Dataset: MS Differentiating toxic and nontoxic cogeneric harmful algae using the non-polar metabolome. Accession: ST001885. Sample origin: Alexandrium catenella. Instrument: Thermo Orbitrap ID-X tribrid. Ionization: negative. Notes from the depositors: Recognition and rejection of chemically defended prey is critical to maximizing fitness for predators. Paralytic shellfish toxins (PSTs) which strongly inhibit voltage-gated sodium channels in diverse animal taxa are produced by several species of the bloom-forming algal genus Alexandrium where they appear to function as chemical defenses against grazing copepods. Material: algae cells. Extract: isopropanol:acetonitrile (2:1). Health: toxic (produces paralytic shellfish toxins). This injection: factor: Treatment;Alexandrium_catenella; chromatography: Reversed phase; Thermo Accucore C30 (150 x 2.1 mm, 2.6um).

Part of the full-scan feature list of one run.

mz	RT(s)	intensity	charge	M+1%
721.420	160	2.6e5	1	68
667.479	160	1.9e5	1	38
966.918	160	1.8e5	-	-
984.260	160	1.6e5	-	-
231.932	160	1.1e5	-	-
967.909	160	9.9e4	-	-
854.564	160	8.9e4	-	-
902.549	160	2.1e5	-	-
1185.769	160	1.3e5	-	-
1975.056	160	1.3e5	-	-
1003.528	161	8.5e4	-	-
998.540	161	3.8e5	1	52
465.305	161	3.4e5	1	42
172.830	161	1.7e5	-	-
170.833	161	1.7e5	-	-
869.575	161	1.1e5	-	-
168.836	161	8.7e4	-	-
779.462	161	8.5e4	-	-
735.449	162	2.7e5	1	36
769.466	162	1.5e5	-	-
838.605	162	4.5e5	1	71
1017.471	162	3.0e5	1	74
669.458	162	2.1e5	1	42
653.427	162	1.4e5	-	-
479.339	162	1.3e5	-	-
1327.669	162	1.0e5	-	-
867.494	162	8.9e4	-	-
836.532	163	3.5e5	-	-
1303.670	163	2.9e5	1	79
837.548	163	2.5e5	1	51
792.527	163	2.4e5	-	-
431.299	163	2.2e5	-	-
827.424	163	1.7e5	1	39
508.233	163	1.5e5	-	-
204.989	163	9.9e4	-	-
373.010	163	9.6e4	-	-
367.264	163	9.6e4	-	-
736.405	163	9.2e4	-	-
439.416	163	9.1e4	-	-
892.580	163	8.9e4	-	-
623.393	163	4.2e5	-	-
481.354	163	3.3e5	1	43
839.520	163	2.7e5	1	36
920.611	163	2.7e5	1	50
522.381	163	2.4e5	-	-
774.574	163	2.3e5	-	-
936.606	163	2.3e5	-	-
774.516	163	1.7e5	-	-
746.414	163	1.6e5	-	-
1296.825	163	1.5e5	-	-
325.184	163	1.2e5	-	-
676.464	163	1.2e5	-	-
684.505	163	1.1e5	-	-
581.369	163	1.1e5	-	-
853.580	163	9.5e4	-	-
355.019	163	8.7e4	-	-
905.531	163	8.7e4	-	-
405.017	163	8.4e4	-	-
381.174	164	4.4e5	-	-
809.449	164	3.6e5	-	-
780.521	164	3.6e5	-	-
668.511	164	3.5e5	1	30
457.298	164	2.9e5	-	-
1212.916	164	2.9e5	1	25
836.508	164	2.6e5	1	46
156.981	164	2.6e5	-	-
508.365	164	2.6e5	-	-
843.489	164	2.4e5	-	-
1165.618	164	2.3e5	-	-
858.574	164	2.2e5	1	66
908.647	164	2.2e5	1	64
697.407	164	2.1e5	-	-
293.176	164	2.0e5	-	-
956.632	164	1.7e5	-	-
775.477	164	1.5e5	-	-
551.470	164	1.5e5	-	-
1023.224	164	1.5e5	-	-
443.368	164	1.4e5	-	-
729.433	164	1.3e5	-	-
745.512	164	1.2e5	-	-
898.554	164	1.1e5	-	-
156.066	164	9.8e4	-	-
1012.519	164	8.5e4	-	-
699.423	164	5.3e5	1	55
637.386	164	3.8e5	1	29
1741.999	164	3.3e5	1	105
757.466	164	1.4e5	-	-
820.475	164	1.3e5	-	-
727.417	164	1.2e5	-	-
1525.901	164	1.1e5	-	-
738.457	164	9.9e4	-	-
785.452	165	3.1e5	-	-
822.537	165	9.8e4	-	-
1531.926	166	4.7e5	1	100
1173.762	166	3.7e5	1	99
923.447	166	3.1e5	-	-
509.277	166	1.7e5	-	-
787.464	166	1.5e5	-	-
673.407	166	1.0e5	-	-
818.083	166	4.3e5	-	-
